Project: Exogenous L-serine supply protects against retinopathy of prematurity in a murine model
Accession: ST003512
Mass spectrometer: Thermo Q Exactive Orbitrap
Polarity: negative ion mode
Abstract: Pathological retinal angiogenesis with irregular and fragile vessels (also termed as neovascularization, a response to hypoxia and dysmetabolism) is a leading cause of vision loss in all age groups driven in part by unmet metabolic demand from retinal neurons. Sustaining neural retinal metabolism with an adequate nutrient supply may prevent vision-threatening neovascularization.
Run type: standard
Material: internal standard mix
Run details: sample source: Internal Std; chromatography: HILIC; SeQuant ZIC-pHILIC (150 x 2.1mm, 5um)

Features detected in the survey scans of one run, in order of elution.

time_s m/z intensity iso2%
583 147.0299 7.9e3 -
583 181.0507 7.5e3 -
583 123.0663 6.7e3 -
583 195.9677 6.7e3 -
584 165.0574 2.1e4 -
584 215.0926 6.7e3 -
586 181.0129 3.4e4 -
586 137.0231 9.9e3 -
586 84.4593 6.8e3 -
587 175.0612 3.1e4 -
587 106.0594 2.3e4 -
587 187.0001 1.2e4 -
587 107.0553 9.2e3 -
587 206.0670 6.4e3 -
587 170.0459 6.2e3 -
589 296.0498 2.3e4 -
589 173.0820 1.8e4 -
589 78.3646 6.6e3 -
590 121.0808 9.8e3 -
590 331.0709 7.5e3 -
591 107.0151 6.4e3 -
593 275.0705 7.7e3 -
593 150.0296 6.3e3 -
594 94.9961 3.5e4 -
594 228.0486 3.1e4 -
594 172.0690 2.0e4 -
594 127.0757 1.8e4 -
594 368.0296 1.7e4 -
594 419.1502 1.7e4 -
594 201.0770 1.4e4 -
594 290.0523 1.3e4 -
594 363.0548 1.3e4 -
594 173.0452 1.2e4 -
594 402.1727 1.2e4 -
594 192.0968 7.2e3 -
594 115.0289 6.9e3 -
594 112.0391 6.7e3 -
594 188.0858 6.3e3 -
596 187.0615 2.1e4 -
596 161.0458 1.8e4 -
596 425.1581 1.7e4 -
596 155.0349 1.1e4 -
596 246.0502 7.5e3 -
597 252.0673 3.6e4 -
597 441.1320 1.1e4 -
597 190.0448 1.1e4 -
597 442.0356 1.0e4 -
597 180.0653 9.0e3 -
597 447.1402 7.5e3 -
597 384.0035 6.1e3 -
599 165.0391 3.7e4 -
599 318.0390 1.6e4 -
599 268.0414 1.4e4 -
599 334.0132 8.8e3 -
599 408.0219 8.3e3 -
599 115.0388 8.0e3 -
600 107.0154 6.5e3 -
601 172.9980 2.0e4 -
601 277.9996 6.2e3 -
604 321.1002 6.6e3 -
605 294.7642 6.6e3 -
608 175.0613 2.4e4 -
608 149.0455 2.2e4 -
608 189.0771 1.8e4 -
608 211.0725 7.6e3 -
608 143.0347 6.1e3 -
611 187.1075 1.2e4 -
612 311.9007 1.9e4 -
612 187.0614 1.5e4 -
612 98.0347 6.1e3 -
614 94.9957 3.4e4 -
614 175.0614 1.9e4 -
614 161.0457 8.7e3 -
614 173.0458 7.4e3 -
614 346.0549 6.4e3 -
615 94.9624 3.6e4 -
615 172.9150 2.2e4 -
615 118.9918 1.3e4 -
615 154.9107 1.1e4 -
616 218.9751 1.5e4 -
618 187.9802 2.7e4 -
618 235.9475 2.5e4 -
618 188.9381 2.2e4 -
618 191.0547 1.6e4 -
618 187.0612 1.2e4 -
618 113.0232 8.2e3 -
618 253.0919 6.2e3 -
619 120.0190 3.4e4 -
619 283.0302 1.1e4 -
621 71.0126 9.3e3 -
621 179.0554 6.6e3 -
621 274.8798 6.5e3 -
622 106.0596 1.3e4 -
622 200.9437 6.2e3 -
623 94.9623 3.7e4 -
623 94.9957 3.4e4 -
623 147.0284 1.8e4 -
623 175.0614 1.5e4 -
623 332.8832 8.6e3 -
625 181.0129 1.9e4 -
